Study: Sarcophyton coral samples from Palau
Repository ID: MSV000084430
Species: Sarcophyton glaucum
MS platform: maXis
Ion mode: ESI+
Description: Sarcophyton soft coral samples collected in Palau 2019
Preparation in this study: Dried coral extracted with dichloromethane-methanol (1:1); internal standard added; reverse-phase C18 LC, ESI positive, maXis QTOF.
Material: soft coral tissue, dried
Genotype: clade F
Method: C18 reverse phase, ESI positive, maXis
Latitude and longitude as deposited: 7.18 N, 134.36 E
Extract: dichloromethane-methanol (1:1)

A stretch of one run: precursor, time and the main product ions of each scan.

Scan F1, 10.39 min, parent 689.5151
327.2214  6
433.2678  25
434.2674  9
436.2785  8
605.4625  8
686.4413  8
686.5487  8
687.4703  5
687.5355  8
689.5131  100

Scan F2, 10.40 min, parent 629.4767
247.1491  4
265.1621  9
311.2249  3
327.2176  3
371.2110  12
372.2188  3
405.2936  5
611.4622  3
627.4659  7
629.4762  100

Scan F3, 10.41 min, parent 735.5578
147.0900  3
243.1946  3
331.1772  2
383.3582  3
384.3615  5
451.2775  27
452.2807  8
572.5093  3
733.5414  12
735.5590  100

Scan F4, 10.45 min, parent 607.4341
181.0798  8
209.1095  6
327.2167  13
351.1830  100
352.1871  25
353.1995  15
355.2141  8
604.5105  6
605.4532  12
607.4323  55

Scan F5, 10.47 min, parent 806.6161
803.6114  1
806.6164  100

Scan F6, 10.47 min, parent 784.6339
259.2260  17
276.2535  100
277.2578  21
294.2656  10
328.3090  18
424.3716  13
586.5543  34
587.5596  17
604.5654  22
766.6213  12

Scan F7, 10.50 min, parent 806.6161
806.6155  100

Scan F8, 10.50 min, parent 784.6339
259.2257  16
276.2543  100
277.2580  21
294.2657  13
328.3102  18
424.3731  15
586.5546  30
587.5581  14
604.5661  18
766.6211  11

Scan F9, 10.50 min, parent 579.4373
323.1865  100
324.1900  24
325.2019  6
577.4249  19
579.4363  64

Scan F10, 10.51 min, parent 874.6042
104.0748  4
806.6172  100
807.6188  56
808.6214  14
872.6115  20

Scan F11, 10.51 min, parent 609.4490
165.0660  10
282.2637  6
351.1823  29
352.1868  7
353.1981  22
355.2104  11
606.4816  7
607.4328  19
607.4733  17
609.4504  100

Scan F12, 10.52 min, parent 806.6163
496.3185  1
803.6245  1
806.6161  100

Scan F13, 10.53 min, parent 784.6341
259.2255  12
276.2549  100
277.2553  20
328.3124  21
424.3708  14
586.5543  22
604.5649  21
605.5654  11
766.6321  14
784.6374  17

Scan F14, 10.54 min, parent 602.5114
213.1436  30
255.1951  27
285.2039  26
301.2024  35
343.2172  37
345.2295  100
541.4590  71
542.4623  25
599.4658  91
600.4614  38

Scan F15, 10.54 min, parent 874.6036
104.0756  10
132.0740  12
207.9764  6
806.6156  100
807.6198  50
808.6249  15
809.6266  5
871.6315  5
872.6069  67
874.6077  15

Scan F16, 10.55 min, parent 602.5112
105.0396  26
199.1280  34
255.1940  41
301.2009  32
345.2292  49
535.4271  27
541.4547  72
542.4622  26
599.4640  100
600.4719  33

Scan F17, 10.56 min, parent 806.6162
255.1966  1
367.3220  1
376.3041  1
610.5496  1
741.5851  1
742.5980  1
803.5760  1
803.6404  2
804.6089  3
806.6156  100

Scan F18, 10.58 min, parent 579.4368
196.0713  6
282.2663  6
323.1873  51
324.1886  10
325.2029  39
326.2101  10
352.3861  4
576.4246  4
577.4186  10
579.4385  100

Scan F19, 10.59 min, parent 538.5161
252.2529  10
264.2537  100
265.2563  23
282.2657  22
283.2655  4
536.6085  10

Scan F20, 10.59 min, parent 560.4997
81.0335  2
90.9423  3
137.0268  2
158.9396  2
302.2715  5
355.1861  2
557.4525  6
558.4532  7
558.5195  6
560.5021  100

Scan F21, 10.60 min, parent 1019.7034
447.2451  2
690.1910  1
691.1910  3
692.1971  2
703.4951  16
704.4948  8
705.5045  2
761.4806  3
765.4801  2
1019.7027  100

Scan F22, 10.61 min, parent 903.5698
537.2488  21
538.2556  37
565.2424  30
566.2476  13
607.2535  22
625.2653  100
626.2710  46
885.5584  33
886.5649  24
903.5676  96

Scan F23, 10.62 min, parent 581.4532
282.2643  5
323.1863  34
324.1934  4
325.2013  100
326.2043  18
327.2130  8
579.4337  49
581.4512  64

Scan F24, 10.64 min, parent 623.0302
393.9620  22
413.9720  9
415.9686  12
455.9823  17
475.9900  22
477.9845  37
540.0024  90
541.0023  10
558.0127  25
623.0318  100

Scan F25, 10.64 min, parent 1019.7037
703.4965  18
704.4978  10
705.4987  5
761.4743  11
762.4731  6
763.4525  5
763.5056  3
765.4866  12
1017.7109  6
1019.7028  100

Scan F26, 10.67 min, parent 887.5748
531.2388  13
549.2470  15
559.2325  9
591.2610  100
592.2619  45
608.2623  21
609.2713  91
610.2713  28
869.5622  10
887.5746  48

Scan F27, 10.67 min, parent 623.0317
331.9416  9
393.9636  20
413.9677  15
415.9640  12
455.9859  12
475.9879  18
477.9844  33
540.0029  89
558.0139  25
623.0309  100

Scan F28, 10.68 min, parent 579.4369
323.1865  100
324.1895  19
579.4355  16

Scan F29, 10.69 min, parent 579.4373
323.1864  100
324.1904  27
325.2023  6
579.4357  10

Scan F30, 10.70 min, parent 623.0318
333.9381  7
351.9463  7
393.9602  14
455.9799  10
475.9847  21
477.9847  31
540.0037  77
541.0057  10
558.0152  24
623.0332  100

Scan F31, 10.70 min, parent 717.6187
108.0157  29
323.1865  19
334.3006  6
352.3109  95
353.3131  28
369.3419  7
398.2975  8
416.3120  100
417.3157  23
418.3142  6

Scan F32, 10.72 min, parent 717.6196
108.0159  24
323.1858  6
334.2976  5
352.3103  100
353.3160  27
398.2999  10
416.3127  98
417.3148  25
418.3190  5
715.5629  6

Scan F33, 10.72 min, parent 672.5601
108.0161  26
334.3027  7
352.3109  100
353.3146  18
398.2977  4
416.3127  41
417.3153  11
612.5305  4

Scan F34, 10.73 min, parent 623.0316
331.9416  10
393.9607  18
413.9687  13
415.9644  12
455.9813  15
475.9885  16
477.9857  38
540.0038  93
558.0150  22
623.0316  100

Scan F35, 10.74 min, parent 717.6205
108.0164  23
135.0904  8
352.3115  100
353.3139  22
369.3411  11
398.3014  11
416.3120  87
417.3129  14
418.3194  8
715.5699  9

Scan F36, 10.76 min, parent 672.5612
108.0158  25
279.1057  8
352.3113  100
353.3122  17
398.3004  8
416.3104  25
417.3107  11
604.5303  8
606.5483  10
670.5373  9

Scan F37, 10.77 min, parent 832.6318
224.1817  1
495.3068  1
523.2318  1
694.5345  1
695.5472  2
704.6078  1
829.6299  1
829.6718  1
830.6114  2
832.6301  100

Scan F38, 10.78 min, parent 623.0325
331.9430  10
393.9624  19
413.9718  8
415.9686  10
455.9798  20
475.9893  12
477.9836  29
540.0041  82
558.0142  21
623.0318  100

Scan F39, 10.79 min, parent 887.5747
531.2371  12
559.2316  9
591.2595  100
592.2634  41
593.2658  9
608.2635  15
609.2700  48
610.2739  19
869.5659  10
887.5723  25

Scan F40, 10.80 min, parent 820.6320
635.5560  1
640.5475  1
753.5536  2
754.5668  2
759.5363  3
760.5303  1
817.6133  1
818.6093  2
818.6939  1
820.6310  100

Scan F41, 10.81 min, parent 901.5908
531.2346  8
559.2309  11
563.2642  11
591.2592  100
592.2634  36
623.2886  28
624.2881  12
869.5607  15
870.5648  13
901.5892  29

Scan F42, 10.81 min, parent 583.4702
264.2515  26
282.2652  55
283.2675  15
284.2821  14
300.2790  29
327.2178  55
328.2212  19
566.5468  46
581.4515  22
583.4678  100

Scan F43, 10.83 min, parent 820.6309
128.1132  1
146.9544  1
658.5717  1
753.5457  1
759.5380  2
760.5367  1
818.6121  2
820.6323  100

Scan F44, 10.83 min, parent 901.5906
531.2357  21
591.2592  100
592.2623  27
607.2520  23
623.2858  23
624.2830  16
625.2728  21
832.6215  9
869.5603  10
901.5836  23

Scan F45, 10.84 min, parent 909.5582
537.2235  25
555.2359  21
581.2148  12
587.2625  11
613.2432  16
614.2425  8
629.2281  10
631.2526  100
632.2549  47
909.5558  78

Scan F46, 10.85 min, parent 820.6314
132.0732  1
146.9555  1
184.0498  2
224.1855  3
586.5204  1
759.5374  4
760.5385  2
763.5255  1
818.6284  5
820.6309  100

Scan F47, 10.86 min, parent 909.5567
537.2236  24
538.2263  10
555.2412  19
581.2136  12
587.2640  10
613.2413  16
631.2531  100
632.2559  42
633.2582  11
909.5548  88

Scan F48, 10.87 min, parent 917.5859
551.2614  100
552.2686  57
553.2772  13
579.2475  7
638.2717  8
639.2794  37
640.2841  17
641.2784  10
830.5733  7
917.5873  54

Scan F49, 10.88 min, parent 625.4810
309.2064  35
310.2124  5
455.9813  5
475.9867  5
477.9839  5
540.0031  17
565.4585  5
566.4611  5
622.0289  100
623.0330  26

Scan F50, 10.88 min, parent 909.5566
537.2233  26
555.2355  23
556.2411  9
581.2137  13
587.2656  16
613.2414  15
631.2537  100
632.2550  35
633.2565  12
909.5560  76

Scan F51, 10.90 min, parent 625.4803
309.2067  64
310.2094  13
369.2311  6
393.9622  5
540.0046  16
558.0134  8
565.4555  10
566.4641  6
622.0280  100
623.0313  28

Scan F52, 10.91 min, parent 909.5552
537.2217  22
538.2287  13
555.2364  30
556.2359  12
581.2121  12
587.2632  18
613.2410  22
631.2531  93
632.2540  47
909.5552  100

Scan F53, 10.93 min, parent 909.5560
537.2237  26
538.2300  15
555.2309  26
581.2137  16
582.2150  11
587.2602  15
613.2448  19
631.2525  100
632.2546  43
909.5559  89

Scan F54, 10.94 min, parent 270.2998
100.0445  3
102.0959  3
184.1817  5
186.1997  31
187.2042  3
226.2374  5
227.2348  4
254.2326  3
268.2495  3
270.2995  100

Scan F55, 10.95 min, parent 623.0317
125.9618  9
393.9669  19
413.9664  13
415.9664  14
475.9900  19
477.9840  36
540.0038  86
558.0135  25
606.6193  13
623.0312  100

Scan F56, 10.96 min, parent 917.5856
552.2722  14
565.2452  15
579.2589  39
580.2657  18
607.2559  31
639.2817  74
640.2844  30
885.5580  48
886.5616  30
917.5849  100

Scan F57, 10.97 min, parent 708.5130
439.1955  10
495.2613  77
496.2643  29
551.3267  100
552.3287  34
607.3910  99
608.3956  43
609.3962  8
663.4557  79
664.4584  40

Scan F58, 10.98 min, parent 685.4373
685.4371  100

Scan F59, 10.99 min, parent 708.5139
439.1979  16
495.2630  87
496.2661  31
551.3266  100
552.3300  42
607.3902  100
608.3933  45
663.4537  86
664.4585  38
665.4607  9

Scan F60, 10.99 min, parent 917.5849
552.2694  15
565.2438  14
579.2594  38
580.2620  18
607.2542  28
639.2823  63
640.2845  28
885.5586  38
886.5616  27
917.5836  100

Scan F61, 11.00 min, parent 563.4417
95.0160  9
109.0338  3
133.0721  3
183.0934  3
307.1892  26
308.1924  9
309.1983  3
560.5197  15
561.4032  4
563.4405  100

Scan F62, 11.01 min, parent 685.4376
685.4373  100

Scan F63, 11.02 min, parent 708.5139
439.1977  14
495.2626  86
496.2658  27
551.3267  100
552.3301  38
607.3913  99
608.3947  40
609.3973  9
663.4548  82
664.4581  36

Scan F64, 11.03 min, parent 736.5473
74.0596  100
75.0622  11
416.3046  19
480.3114  25
495.2592  11
669.5432  26
670.5538  10
672.5527  26
673.5579  20
736.5563  100

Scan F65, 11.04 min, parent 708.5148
439.1982  13
495.2632  80
496.2659  25
551.3266  100
552.3297  36
607.3913  94
608.3947  41
609.3978  8
663.4556  74
664.4581  36

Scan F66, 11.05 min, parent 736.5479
74.0591  24
416.3114  22
480.3091  17
481.3109  10
669.5432  25
670.5498  16
672.5523  24
673.5612  11
733.5446  4
736.5562  100

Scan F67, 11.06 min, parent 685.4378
620.5562  1
685.4376  100

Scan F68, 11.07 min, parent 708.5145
439.1977  12
495.2635  82
496.2664  27
551.3281  100
552.3314  39
607.3909  92
608.3935  44
663.4547  77
664.4603  39
665.4617  7

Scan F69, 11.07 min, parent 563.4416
173.1080  7
305.1915  5
307.1889  20
308.1908  6
309.2065  8
310.2985  6
560.5177  100
561.3909  10
561.5221  34
563.4424  88

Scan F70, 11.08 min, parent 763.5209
101.0386  100
102.0387  9
102.0955  13
123.0862  7
158.9375  15
184.0518  10
226.9318  8
760.6151  11
760.6678  6
761.5811  12

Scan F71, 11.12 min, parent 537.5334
281.2805  15
282.2651  100
283.2685  22
299.2933  19
300.2964  5

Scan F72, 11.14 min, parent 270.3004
97.0684  3
142.0442  2
163.0508  2
184.1824  2
186.1983  40
226.2333  14
254.2277  3
268.2487  4
270.3003  100

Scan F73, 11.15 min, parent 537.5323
281.2807  15
282.2649  100
283.2678  23
299.2932  23
300.2964  6

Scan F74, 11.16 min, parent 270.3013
102.0944  5
118.0479  2
132.9558  2
134.9731  2
184.1902  3
186.1993  29
187.2065  2
226.2328  11
230.1210  2
270.3006  100

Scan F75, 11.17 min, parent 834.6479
563.4644  1
834.6489  100

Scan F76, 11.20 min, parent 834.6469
226.9318  1
496.3221  1
565.4626  1
831.6184  1
832.6383  1
834.6483  100

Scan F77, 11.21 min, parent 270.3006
83.0491  3
184.1819  6
186.1992  33
187.2040  5
204.0409  2
226.2355  10
268.2496  3
270.3008  100

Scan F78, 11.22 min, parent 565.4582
119.0540  4
159.0908  3
226.9362  4
264.2538  4
282.2700  4
309.2085  7
563.3146  4
563.4469  5
563.5275  3
565.4579  100

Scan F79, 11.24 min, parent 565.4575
226.9316  14
264.2523  8
282.2685  8
307.1999  6
309.2029  9
311.2235  13
562.4948  4
563.3712  6
563.4420  23
565.4581  100

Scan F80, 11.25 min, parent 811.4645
128.1144  2
270.9714  4
276.2560  7
555.2176  5
557.2161  2
583.2532  10
584.2498  5
614.5872  3
809.5551  2
811.4653  100

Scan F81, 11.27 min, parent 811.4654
158.9380  2
226.9298  2
276.2561  2
277.2532  2
555.2173  9
583.2509  8
584.2552  4
808.6968  4
809.6935  2
811.4644  100

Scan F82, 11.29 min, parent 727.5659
319.1751  77
320.1805  14
349.1871  4
588.5342  10
589.5311  5
685.4387  43
686.4415  22
687.4300  6
725.5526  3
727.5676  100

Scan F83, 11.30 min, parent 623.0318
393.9652  18
413.9726  11
415.9663  14
455.9819  16
475.9888  20
477.9841  35
540.0051  79
558.0129  23
606.6200  11
623.0317  100

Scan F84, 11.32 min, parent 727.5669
319.1764  67
320.1824  10
349.1859  3
588.5269  7
589.5406  3
685.4394  31
686.4383  13
727.5654  100

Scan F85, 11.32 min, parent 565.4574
121.0714  7
135.0915  5
158.9383  4
226.9345  6
264.2538  11
307.1925  30
308.1931  5
309.2067  7
563.4413  100
565.4561  80

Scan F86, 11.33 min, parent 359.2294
90.9417  7
218.1391  4
302.2061  3
315.1797  3
357.1563  3
357.1981  16
359.2281  100

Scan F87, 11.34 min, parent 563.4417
133.0725  4
135.0881  3
161.0692  3
163.0852  3
226.9349  3
307.1903  20
309.2080  3
560.5201  21
561.5168  7
563.4418  100

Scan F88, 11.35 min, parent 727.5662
226.9317  5
319.1754  75
320.1786  13
349.1881  17
383.3615  4
685.4401  51
686.4407  32
687.4433  8
724.6021  4
727.5651  100

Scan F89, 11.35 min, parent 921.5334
625.2194  100
626.2238  32
627.2223  35
628.2234  11
642.2247  11
643.2323  45
644.2367  23
645.2297  25
903.5193  12
921.5370  13

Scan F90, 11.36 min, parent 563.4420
119.0553  3
133.0748  2
159.0930  2
173.1070  2
285.2058  2
307.1904  13
308.1927  2
560.5195  17
561.5208  4
563.4409  100

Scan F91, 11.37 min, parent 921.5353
625.2214  100
626.2236  38
627.2198  34
628.2190  12
642.2246  7
643.2317  45
644.2350  16
645.2298  14
903.5249  11
921.5370  10

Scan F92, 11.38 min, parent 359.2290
90.9428  11
119.0566  4
261.0931  5
341.1961  4
357.1953  16
359.2273  100

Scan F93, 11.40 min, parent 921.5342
621.2708  10
625.2211  100
626.2251  38
627.2227  37
628.2206  10
642.2281  11
643.2312  40
644.2318  13
645.2357  17
903.5243  10

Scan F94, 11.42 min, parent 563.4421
147.0914  6
158.9404  9
226.9312  8
282.2704  5
307.1920  10
310.2935  8
560.5213  48
561.3596  8
561.5206  12
563.4415  100

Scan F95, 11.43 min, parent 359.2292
90.9422  10
158.9401  5
159.0533  5
226.9275  5
357.1937  53
359.2256  100

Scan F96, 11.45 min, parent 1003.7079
339.1838  8
431.2482  6
747.4622  100
748.4659  56
749.4654  12
1003.7067  28

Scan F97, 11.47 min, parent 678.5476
150.0628  3
331.2498  2
358.2969  13
359.3011  4
422.2990  36
423.3041  10
424.3064  2
614.5472  31
615.5513  12
678.5480  100

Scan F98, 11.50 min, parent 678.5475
358.2984  14
359.2998  5
360.3108  3
422.2993  34
423.3041  10
424.3017  2
614.5490  31
615.5516  13
616.5536  3
678.5479  100

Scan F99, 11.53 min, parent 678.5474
220.1494  2
358.2979  14
359.3014  4
422.3004  38
423.3025  9
424.2994  3
614.5473  32
615.5526  14
616.5513  3
678.5482  100

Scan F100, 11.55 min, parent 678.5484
358.2993  12
359.3034  5
360.3123  2
422.3000  34
423.3021  10
424.2971  2
614.5471  31
615.5536  14
616.5567  2
678.5481  100
